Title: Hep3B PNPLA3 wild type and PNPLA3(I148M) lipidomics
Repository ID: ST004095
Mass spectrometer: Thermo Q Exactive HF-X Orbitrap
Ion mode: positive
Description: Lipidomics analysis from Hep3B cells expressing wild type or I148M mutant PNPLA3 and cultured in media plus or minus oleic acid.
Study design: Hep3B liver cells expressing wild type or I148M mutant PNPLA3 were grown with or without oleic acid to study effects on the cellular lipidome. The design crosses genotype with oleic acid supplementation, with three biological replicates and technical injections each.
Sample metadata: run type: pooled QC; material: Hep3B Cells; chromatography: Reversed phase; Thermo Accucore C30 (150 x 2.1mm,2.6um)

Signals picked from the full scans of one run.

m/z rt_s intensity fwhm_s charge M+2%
577.5185 1214 5.8e7 9 1 7
523.4716 1214 4.1e7 7 1 6
1627.4741 1215 5.6e7 5 1 72
1601.4594 1215 2.2e7 5 1 73
796.7381 1216 2.8e8 5 1 16
551.5030 1216 3.3e7 6 1 8
900.8008 1217 8.5e8 11 1 22
950.8160 1217 9.0e7 5 1 -
601.5183 1217 3.2e7 6 1 -
1757.5525 1217 2.7e7 8 1 68
924.8005 1219 1.3e8 5 1 -
879.7408 1219 1.6e7 9 1 22
964.8316 1219 1.4e7 6 1 35
938.8159 1220 3.1e7 7 1 25
898.7850 1221 3.7e7 5 1 -
1002.8478 1221 1.4e7 5 1 -
926.8163 1222 6.9e8 5 1 22
931.7715 1222 1.2e7 5 1 26
810.7539 1223 4.0e7 5 1 -
905.7564 1223 1.5e7 7 1 18
1783.5684 1223 1.2e7 10 1 81
1809.5840 1223 1.0e7 5 1 69
627.5340 1223 9.3e6 5 1 18
912.8006 1224 4.4e7 5 1 -
888.8010 1226 8.3e8 5 1 22
976.8321 1226 1.1e8 5 1 -
893.7564 1226 1.7e7 5 1 21
1760.5718 1226 1.5e7 4 1 -
886.7850 1226 1.1e7 5 1 -
1745.5532 1226 1.0e7 9 1 96
1719.5370 1226 8.3e6 10 1 77
589.5185 1226 3.2e7 5 1 -
1733.5526 1226 2.5e7 5 1 75
862.7854 1227 1.1e9 5 1 20
1707.5371 1227 2.9e7 5 1 85
867.7405 1227 1.6e7 6 1 22
918.8106 1227 9.0e6 6 1 19
563.5028 1228 4.3e7 6 1 8
1681.5220 1228 2.4e7 5 1 77
1797.5841 1228 9.6e6 7 1 74
836.7696 1229 6.4e8 6 1 18
950.8163 1229 1.4e8 6 1 -
537.4871 1229 1.5e7 5 1 -
1655.5054 1229 1.4e7 5 1 68
1771.5676 1229 1.2e7 9 1 71
841.7253 1230 1.2e7 6 1 20
810.7537 1231 1.6e8 5 1 17
924.8005 1231 1.1e8 5 1 -
914.8163 1231 6.7e7 7 1 23
1002.8475 1232 2.4e7 5 1 -
978.8477 1233 9.5e8 5 1 27
1005.8616 1233 2.0e7 7 1 28
983.8028 1233 1.9e7 5 1 27
679.5653 1233 9.1e6 5 1 -
1913.6478 1234 1.1e7 3 1 93
952.8322 1235 8.5e8 5 1 24
957.7874 1235 1.9e7 5 1 25
983.8748 1235 1.1e7 23 - -
1008.8578 1235 9.1e6 5 1 30
1887.6314 1235 9.0e6 4 1 99
701.6184 1235 3.7e7 23 - -
685.6233 1235 1.7e7 23 - -
926.8164 1236 3.4e8 5 1 25
850.7851 1236 9.8e7 4 1 -
940.8316 1236 3.8e7 5 1 22
369.3512 1236 2.5e7 4 1 -
1004.8624 1236 2.1e7 6 - -
714.6174 1236 1.9e7 4 1 -
907.7715 1237 2.8e7 5 1 23
958.8415 1237 1.3e7 5 1 -
824.7681 1237 9.8e6 5 1 -
1837.6127 1237 8.7e6 5 1 83
1811.6010 1238 2.0e7 5 1 96
902.8163 1239 3.1e9 6 1 21
1787.5995 1239 2.7e8 5 1 81
910.7974 1239 1.0e7 6 - -
894.9355 1239 1.0e7 6 - -
603.5339 1240 2.1e8 6 1 9
1761.5842 1241 2.8e8 5 1 76
876.8006 1242 2.3e9 5 1 20
869.2591 1242 8.7e6 5 - -
1735.5686 1243 2.5e8 5 1 78
1709.5529 1244 2.0e8 4 1 74
577.5183 1244 1.8e8 6 1 8
214.3987 1244 8.3e6 12 - -
850.7852 1244 1.8e9 6 1 18
1683.5374 1244 1.8e8 5 1 73
551.5029 1245 1.2e8 6 1 8
1657.5216 1246 1.1e8 5 1 62
1631.5068 1246 4.9e7 4 1 75
855.7407 1246 1.1e7 7 1 -
824.7697 1247 9.5e8 5 1 17
829.7251 1247 1.2e7 5 1 29
579.5345 1248 1.4e7 5 1 -
952.8320 1249 2.5e7 6 1 -
966.8479 1249 1.5e7 6 1 33
907.7712 1249 8.7e6 6 1 27
881.7563 1250 1.0e7 5 1 27
1749.5852 1250 8.6e6 5 1 66
926.8172 1251 1.1e7 5 - -
980.8635 1252 3.7e8 5 1 28
928.8320 1253 2.5e8 12 1 24
838.7852 1253 7.7e7 5 1 17
940.8316 1253 1.7e7 8 1 -
916.8323 1254 5.1e8 5 1 22
954.8478 1254 2.6e8 7 1 24
369.3513 1254 1.8e7 5 1 -
1004.8638 1254 1.8e7 7 1 -
921.7869 1254 9.6e6 5 1 20
690.6183 1254 8.9e6 3 1 -
1790.6194 1254 1.6e7 4 1 26
617.5498 1254 1.6e7 5 1 8
946.8412 1255 1.3e7 5 1 25
914.8170 1255 9.0e6 4 1 -
890.8167 1256 1.0e9 6 1 20
895.7721 1256 2.2e7 5 1 23
942.8473 1256 2.1e7 12 1 37
1763.6005 1256 2.1e7 4 1 83
591.5342 1257 3.7e7 6 1 11
1737.5846 1257 2.3e7 3 1 78
978.8476 1257 1.6e7 6 1 -
864.8010 1258 7.7e8 5 1 19
1711.5693 1258 1.7e7 4 1 81
869.7562 1259 2.2e7 6 1 20
920.8257 1259 1.1e7 5 1 28
1006.8789 1260 1.5e8 5 1 28
565.5185 1260 1.9e7 6 1 10
838.7852 1261 2.9e8 5 1 18
952.8322 1261 1.8e7 5 1 -
843.7405 1261 1.3e7 5 1 14
968.8633 1261 1.6e7 6 1 28
980.8634 1262 2.4e8 5 1 26
1032.8944 1262 1.3e7 5 1 38
985.8187 1262 1.0e7 5 1 26
742.6488 1263 8.3e6 4 - -
951.7765 1264 9.1e6 5 1 -
935.8029 1265 3.3e7 5 1 24
986.8719 1265 1.8e7 5 1 26
930.8477 1266 2.7e9 5 1 22
1843.6627 1266 1.4e8 4 1 83
631.5652 1266 8.3e7 5 1 9
603.5340 1266 4.5e7 7 1 -
957.8646 1266 3.9e7 21 1 20
1817.6473 1268 1.3e8 4 1 85
960.8560 1269 1.0e7 6 1 -
904.8320 1269 2.4e9 5 1 21
1791.6315 1269 1.3e8 4 1 82
909.7879 1269 1.9e7 6 1 22
928.8314 1269 1.8e7 4 1 -
1765.6155 1270 1.1e8 4 1 80
605.5496 1270 7.6e7 7 1 11
878.8164 1272 1.9e9 5 1 20
1739.5999 1272 9.8e7 4 1 81
577.5184 1272 4.5e7 8 1 -
883.7716 1273 2.1e7 7 1 24
934.8421 1273 9.3e6 4 1 31
579.5342 1274 9.3e7 5 1 10
1713.5844 1274 6.4e7 4 1 68
852.8010 1275 1.3e9 5 1 18
1687.5686 1275 4.3e7 4 1 59
551.5028 1275 3.9e7 5 1 10
908.8247 1275 9.1e6 4 1 22
857.7560 1276 2.5e7 5 1 17
1008.8946 1277 5.3e7 5 1 26
666.6185 1277 2.9e7 5 1 13
369.3512 1277 2.0e8 5 1 5
1263.1711 1277 1.8e7 4 1 39
1211.1396 1277 1.5e7 4 1 47
692.6335 1278 2.8e7 4 1 13
1289.1877 1278 9.8e6 6 1 40
944.8634 1279 1.2e8 5 1 24
982.8790 1279 6.2e7 8 1 -
956.8623 1279 5.3e7 22 - -
1032.8942 1281 1.1e7 5 1 -
918.8480 1282 3.3e8 5 1 22
718.6485 1282 1.7e7 6 1 15
923.8030 1282 1.3e7 6 1 25
1006.8789 1283 1.2e7 6 1 -
892.8323 1284 3.3e8 5 1 21
1034.9097 1284 2.0e7 8 1 30
897.7873 1284 1.9e7 5 1 19
866.8165 1287 1.4e8 5 1 19
1291.2024 1288 9.0e6 4 1 44
1381.2485 1289 1.0e7 5 1 50
744.6646 1290 1.4e8 5 1 16
369.3512 1290 1.3e8 5 1 4
984.8936 1291 6.1e7 12 1 44
1471.2958 1291 2.7e7 5 1 60
963.8349 1291 2.2e7 6 1 25
1685.5107 1291 1.5e7 5 1 78
1014.9047 1291 1.1e7 6 1 29
958.8791 1292 1.1e9 5 1 24
685.6235 1292 1.9e7 57 1 -
1899.7260 1292 1.3e7 5 1 101
701.6184 1293 4.1e7 57 1 16
659.5965 1293 2.2e7 5 1 14
1873.7094 1293 1.8e7 5 1 100
1659.4957 1293 9.1e6 4 1 73
932.8634 1294 1.1e9 6 1 23
770.6804 1294 9.4e6 5 1 19
937.8186 1294 2.6e7 6 1 21
1847.6942 1294 2.1e7 5 1 85
988.8890 1294 1.2e7 6 1 32
1821.6784 1296 2.2e7 4 1 73
633.5809 1296 1.7e7 8 1 12
906.8479 1297 8.5e8 6 1 21
605.5497 1297 1.7e7 8 1 -
911.8028 1298 2.8e7 6 1 23
1795.6624 1298 1.8e7 4 1 87
962.8727 1298 1.4e7 5 1 21
681.6499 1299 1.4e7 58 - -
1769.6460 1299 1.2e7 4 1 85
577.5186 1299 8.3e6 10 - -
880.8323 1300 6.3e8 5 1 20
579.5341 1300 2.6e7 5 1 9
885.7875 1300 2.2e7 4 1 18
607.5654 1300 2.1e7 5 1 10
1010.9099 1300 1.3e7 6 1 27
936.8579 1300 1.2e7 3 1 19
1333.3208 1302 1.2e8 4 1 47
1332.3149 1302 1.3e7 5 - -
1326.2772 1303 2.4e8 5 1 48
675.6770 1303 7.5e7 6 1 12
1983.9228 1303 2.2e7 5 1 90
972.8943 1303 2.1e7 6 1 24
1026.9940 1303 1.2e7 6 1 31
1309.2510 1303 9.2e6 5 1 43
1976.8797 1304 3.8e7 4 1 106
1325.2707 1304 1.5e7 6 - -
257.2260 1304 1.3e7 6 1 -
215.1793 1304 1.1e7 6 1 -
369.3511 1305 1.4e9 6 1 4
1319.2338 1305 3.8e8 4 1 49
668.6333 1305 1.9e8 5 1 12
1019.9508 1305 2.9e7 5 1 33
243.2105 1305 1.6e7 6 1 -
287.2729 1305 1.2e7 6 1 -
259.2417 1305 1.1e7 6 1 -
1969.8340 1306 5.4e7 5 1 -
1302.2058 1306 1.2e7 4 1 54
946.8787 1307 2.9e7 7 1 24
1345.2492 1308 1.4e7 4 1 55
920.8633 1309 4.1e7 5 1 19
1943.8192 1309 1.2e7 4 1 -
694.6491 1309 1.1e7 6 1 18
1293.2183 1310 4.4e7 4 1 51
1917.8028 1310 1.4e7 4 1 108
720.6647 1310 1.2e7 4 1 15
1267.2026 1311 1.3e8 4 1 45
1891.7878 1311 6.7e7 4 1 105
642.6179 1311 2.4e7 5 1 12
1250.1762 1311 1.7e7 4 1 39
1307.2336 1311 1.5e7 5 1 46
383.3668 1312 2.7e7 5 1 4
746.6809 1313 1.1e8 4 1 17
1371.2650 1313 1.9e7 4 1 56
894.8479 1313 1.5e7 5 1 20
986.9105 1315 6.7e8 5 1 26
991.8653 1315 2.1e7 5 1 28
1013.9269 1315 1.8e7 12 1 21
1010.9099 1315 1.0e7 11 - -
687.6284 1316 1.3e7 5 1 11
960.8951 1317 6.2e8 5 1 24
965.8502 1317 2.2e7 6 1 24
1016.9199 1317 1.1e7 5 1 26
661.6123 1319 8.8e6 7 1 -
1012.9250 1319 2.4e7 12 - -
682.6535 1319 9.2e6 191 1 9
934.8794 1320 2.5e8 9 1 22
772.6961 1321 3.4e7 4 1 16
798.7118 1323 1.6e7 5 1 18
939.8347 1323 1.2e7 9 1 24
908.8638 1325 1.3e8 6 1 22
1000.9264 1326 4.0e7 5 1 27
974.9111 1328 6.4e7 8 1 26
369.3514 1335 1.9e8 5 1 4
1375.2972 1335 9.3e7 5 1 52
696.6652 1335 4.0e7 5 1 14
948.8953 1335 3.0e7 10 1 23
1014.9422 1337 2.2e8 5 1 27
922.8790 1337 1.1e7 5 1 22
1019.8968 1338 9.6e6 5 1 24
988.9265 1339 2.8e8 10 1 26
993.8818 1339 1.2e7 11 1 27
774.7119 1342 2.0e7 4 1 18
369.3513 1343 1.8e8 5 1 4
1323.2655 1343 5.2e7 5 1 49
1975.8825 1343 1.4e7 4 1 -
670.6496 1343 9.6e6 5 1 13
962.9108 1347 2.7e8 5 1 25
967.8666 1347 1.6e7 5 1 24
1018.9366 1347 8.7e6 5 1 26
936.8953 1350 1.1e8 5 1 22
1002.9429 1358 2.0e7 6 1 30
976.9270 1360 3.1e7 6 1 25
1042.9740 1360 2.0e7 6 1 30
950.9110 1364 1.3e7 6 1 22
369.3514 1366 5.8e7 5 1 4
1431.3591 1366 2.7e7 5 1 59
724.6963 1366 1.3e7 5 1 17
1016.9578 1372 6.3e7 6 1 30
990.9423 1375 9.6e7 6 1 27
369.3514 1377 1.1e7 5 1 4
964.9267 1378 4.9e7 7 1 25
369.3514 1400 6.7e7 6 1 4
1487.4219 1401 3.8e7 5 1 66
752.7275 1401 1.9e7 6 1 16
1018.9733 1404 9.8e6 8 1 29
992.9577 1411 9.2e6 6 1 23
369.3514 1441 1.2e7 6 1 5
